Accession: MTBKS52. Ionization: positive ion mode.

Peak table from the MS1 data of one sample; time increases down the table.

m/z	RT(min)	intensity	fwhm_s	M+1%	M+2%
522.509	15.59	4.6e1	12	-	-
534.518	15.59	3.2e1	5	-	-
638.668	15.59	3.1e1	6	-	-
508.484	15.59	3.0e1	12	-	-
567.570	15.59	2.8e1	8	-	-
525.525	15.59	2.4e1	8	-	-
927.246	15.59	1.3e1	3	-	-
702.550	15.59	1.1e1	4	-	-
608.609	15.60	4.4e1	4	-	-
588.547	15.60	3.3e1	6	-	-
540.564	15.60	3.3e1	4	-	-
591.579	15.60	2.7e1	7	-	-
453.801	15.60	2.0e1	3	-	-
399.321	15.60	2.0e1	10	-	-
533.490	15.60	1.5e1	10	-	-
385.351	15.61	2.9e1	3	-	-
570.595	15.61	1.7e1	4	-	-
492.462	15.61	1.7e1	6	-	-
124.968	15.61	1.5e1	5	-	-
585.521	15.61	1.2e1	3	-	-
136.028	15.61	1.0e1	10	-	-
610.617	15.62	3.3e1	3	-	-
565.570	15.62	2.1e1	4	-	-
637.664	15.62	1.9e1	3	-	-
596.606	15.63	3.8e1	3	-	-
553.561	15.63	3.1e1	9	-	-
508.498	15.63	3.0e1	17	-	-
593.602	15.63	2.7e1	4	-	-
607.612	15.63	2.5e1	7	-	-
659.643	15.63	1.4e1	4	-	-
154.999	15.63	1.1e1	5	-	-
636.652	15.64	4.7e1	15	-	-
494.472	15.64	2.8e1	14	-	-
520.504	15.64	2.6e1	3	-	-
611.637	15.64	2.2e1	6	-	-
472.505	15.64	1.3e1	4	-	-
548.524	15.64	4.6e1	14	-	-
113.966	15.64	3.9e1	7	-	-
618.601	15.64	3.9e1	18	-	-
534.509	15.64	3.3e1	5	-	-
660.651	15.64	2.9e1	12	-	-
100.960	15.64	1.4e1	5	-	-
632.613	15.65	3.7e1	3	-	-
482.478	15.65	2.9e1	11	-	-
549.526	15.65	2.8e1	9	-	-
140.964	15.65	2.7e1	4	-	-
756.571	15.65	2.5e1	8	-	-
182.193	15.65	2.0e1	6	-	-
551.541	15.66	3.5e1	28	-	-
642.599	15.66	2.8e1	8	-	-
128.957	15.66	1.8e1	9	-	-
443.349	15.66	1.6e1	5	-	-
313.237	15.66	1.5e1	8	-	-
574.535	15.67	3.9e1	9	-	-
145.957	15.67	2.8e1	5	-	-
401.297	15.67	1.9e1	5	-	-
509.495	15.67	1.9e1	5	-	-
751.528	15.67	1.6e1	5	-	-
112.090	15.67	1.6e1	8	-	-
615.578	15.67	1.5e1	4	-	-
158.969	15.68	3.0e1	3	-	-
556.595	15.68	2.1e1	4	-	-
583.609	15.68	1.7e1	8	-	-
137.968	15.68	1.4e1	4	-	-
646.623	15.69	3.9e1	8	-	-
569.596	15.69	2.2e1	6	-	-
486.271	15.69	2.0e1	11	-	-
542.573	15.69	1.8e1	3	-	-
313.915	15.69	1.6e1	5	-	-
167.992	15.69	1.1e1	7	-	-
610.642	15.69	4.3e1	7	-	-
146.983	15.69	2.5e1	3	-	-
357.264	15.69	2.4e1	7	-	-
413.276	15.69	1.5e1	5	-	-
510.508	15.70	4.5e1	8	-	-
602.566	15.70	3.0e1	5	-	-
595.596	15.70	2.5e1	4	-	-
656.625	15.70	2.3e1	5	-	-
555.564	15.70	2.1e1	5	-	-
506.468	15.70	2.0e1	4	-	-
518.488	15.70	1.8e1	6	-	-
665.679	15.71	1.9e1	7	-	-
715.218	15.71	1.7e1	7	-	-
507.475	15.71	1.2e1	4	-	-
533.385	15.71	1.1e1	4	-	-
644.620	15.72	3.3e1	11	-	-
496.498	15.72	3.0e1	8	-	-
690.684	15.72	2.3e1	10	-	-
245.890	15.72	1.9e1	5	-	-
509.483	15.72	1.5e1	6	-	-
704.711	15.72	1.5e1	4	-	-
953.588	15.72	1.4e1	7	-	-
540.554	15.73	4.8e1	15	42	-
662.666	15.73	3.7e1	8	-	-
565.550	15.73	2.9e1	6	-	-
539.544	15.73	2.8e1	10	-	-
486.781	15.73	1.9e1	6	-	-
600.558	15.74	3.5e1	11	-	-
660.653	15.74	3.2e1	3	-	-
555.579	15.74	2.9e1	11	-	-
